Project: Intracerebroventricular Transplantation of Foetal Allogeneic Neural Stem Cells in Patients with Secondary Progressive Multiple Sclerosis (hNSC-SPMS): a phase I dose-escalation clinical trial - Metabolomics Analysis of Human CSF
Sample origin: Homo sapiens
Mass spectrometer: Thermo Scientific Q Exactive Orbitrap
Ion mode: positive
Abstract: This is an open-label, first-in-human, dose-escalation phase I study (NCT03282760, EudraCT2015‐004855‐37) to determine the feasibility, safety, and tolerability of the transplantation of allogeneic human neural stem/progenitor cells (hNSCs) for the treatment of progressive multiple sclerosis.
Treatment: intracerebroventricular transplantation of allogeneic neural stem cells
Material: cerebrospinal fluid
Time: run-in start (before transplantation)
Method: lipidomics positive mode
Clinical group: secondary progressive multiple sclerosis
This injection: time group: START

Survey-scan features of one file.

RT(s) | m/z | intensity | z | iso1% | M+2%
186 | 362.104 | 2.9e4 | - | - | -
186 | 219.144 | 2.2e4 | - | - | -
186 | 186.086 | 2.0e4 | - | - | -
186 | 171.113 | 1.9e4 | - | - | -
186 | 222.093 | 1.7e4 | - | - | -
187 | 303.078 | 1.1e5 | - | - | -
187 | 319.056 | 8.7e4 | - | - | -
187 | 179.077 | 7.8e4 | - | - | -
187 | 301.045 | 6.9e4 | - | - | -
187 | 367.070 | 6.4e4 | - | - | -
187 | 383.048 | 3.9e4 | - | - | -
187 | 195.054 | 3.7e4 | - | - | -
187 | 205.067 | 3.0e4 | - | - | -
187 | 158.973 | 2.6e4 | - | - | -
187 | 341.002 | 1.8e4 | - | - | -
187 | 183.048 | 1.5e4 | - | - | -
188 | 245.141 | 9.0e4 | - | - | -
188 | 220.095 | 6.5e4 | - | - | -
188 | 241.036 | 6.2e4 | - | - | -
188 | 244.103 | 4.0e4 | - | - | -
188 | 399.347 | 3.4e4 | - | - | -
188 | 327.095 | 3.1e4 | - | - | -
188 | 180.979 | 3.1e4 | - | - | -
188 | 277.008 | 2.5e4 | - | - | -
188 | 240.987 | 2.4e4 | - | - | -
188 | 377.080 | 1.9e4 | - | - | -
188 | 237.065 | 1.9e4 | - | - | -
188 | 169.134 | 1.8e4 | - | - | -
188 | 280.151 | 1.7e4 | - | - | -
190 | 260.117 | 2.3e5 | - | - | -
190 | 305.075 | 3.2e4 | - | - | -
190 | 217.111 | 2.7e4 | - | - | -
190 | 297.243 | 2.6e4 | - | - | -
190 | 568.567 | 2.4e4 | - | - | -
190 | 187.057 | 2.2e4 | - | - | -
190 | 614.573 | 2.2e4 | - | - | -
190 | 265.143 | 2.1e4 | - | - | -
190 | 361.078 | 2.0e4 | - | - | -
190 | 179.048 | 1.9e4 | - | - | -
190 | 157.097 | 1.9e4 | - | - | -
190 | 279.232 | 1.8e4 | - | - | -
190 | 186.149 | 1.4e4 | - | - | -
191 | 750.559 | 1.1e5 | 1 | 51 | -
191 | 158.013 | 9.3e4 | - | - | -
191 | 345.100 | 6.9e4 | - | - | -
191 | 764.574 | 5.5e4 | - | - | -
191 | 184.057 | 4.8e4 | - | - | -
191 | 261.155 | 3.5e4 | - | - | -
191 | 258.998 | 3.4e4 | - | - | -
191 | 203.077 | 2.7e4 | - | - | -
191 | 319.092 | 2.3e4 | - | - | -
191 | 300.024 | 2.2e4 | - | - | -
191 | 348.099 | 2.2e4 | - | - | -
191 | 279.185 | 1.9e4 | - | - | -
191 | 477.147 | 1.8e4 | - | - | -
191 | 468.390 | 1.6e4 | - | - | -
191 | 206.088 | 1.5e4 | - | - | -
192 | 721.507 | 2.7e5 | 1 | 50 | 13
192 | 205.111 | 2.0e5 | - | - | -
192 | 177.044 | 1.8e5 | - | - | -
192 | 199.001 | 7.4e4 | - | - | -
192 | 342.071 | 6.3e4 | - | - | -
192 | 237.101 | 6.0e4 | - | - | -
192 | 680.481 | 5.7e4 | - | - | -
192 | 221.087 | 5.2e4 | - | - | -
192 | 218.033 | 4.0e4 | - | - | -
192 | 303.053 | 3.3e4 | - | - | -
192 | 163.064 | 3.2e4 | - | - | -
192 | 241.123 | 2.7e4 | - | - | -
192 | 162.067 | 2.6e4 | - | - | -
192 | 266.145 | 2.3e4 | - | - | -
192 | 282.014 | 2.2e4 | - | - | -
192 | 317.022 | 2.1e4 | - | - | -
192 | 299.086 | 2.1e4 | - | - | -
192 | 273.168 | 1.8e4 | - | - | -
192 | 363.099 | 1.6e4 | - | - | -
192 | 559.170 | 1.5e4 | - | - | -
194 | 361.102 | 1.3e5 | - | - | -
194 | 265.168 | 8.6e4 | 1 | 18 | -
194 | 512.504 | 6.5e4 | - | - | -
194 | 247.114 | 4.5e4 | - | - | -
194 | 158.049 | 4.2e4 | - | - | -
194 | 161.041 | 3.2e4 | - | - | -
194 | 221.160 | 2.2e4 | - | - | -
194 | 277.169 | 2.1e4 | - | - | -
194 | 244.061 | 2.0e4 | - | - | -
194 | 321.054 | 2.0e4 | - | - | -
194 | 656.583 | 2.0e4 | - | - | -
194 | 175.986 | 2.0e4 | - | - | -
194 | 258.138 | 1.7e4 | - | - | -
195 | 550.629 | 1.1e5 | 1 | 45 | -
195 | 223.121 | 4.0e4 | - | - | -
195 | 176.023 | 2.4e4 | - | - | -
195 | 353.267 | 2.3e4 | - | - | -
196 | 183.062 | 6.1e4 | - | - | -
196 | 177.080 | 5.4e4 | - | - | -
196 | 205.086 | 4.4e4 | - | - | -
196 | 216.091 | 3.2e4 | - | - | -
196 | 224.098 | 1.9e4 | - | - | -
196 | 159.008 | 1.9e4 | - | - | -
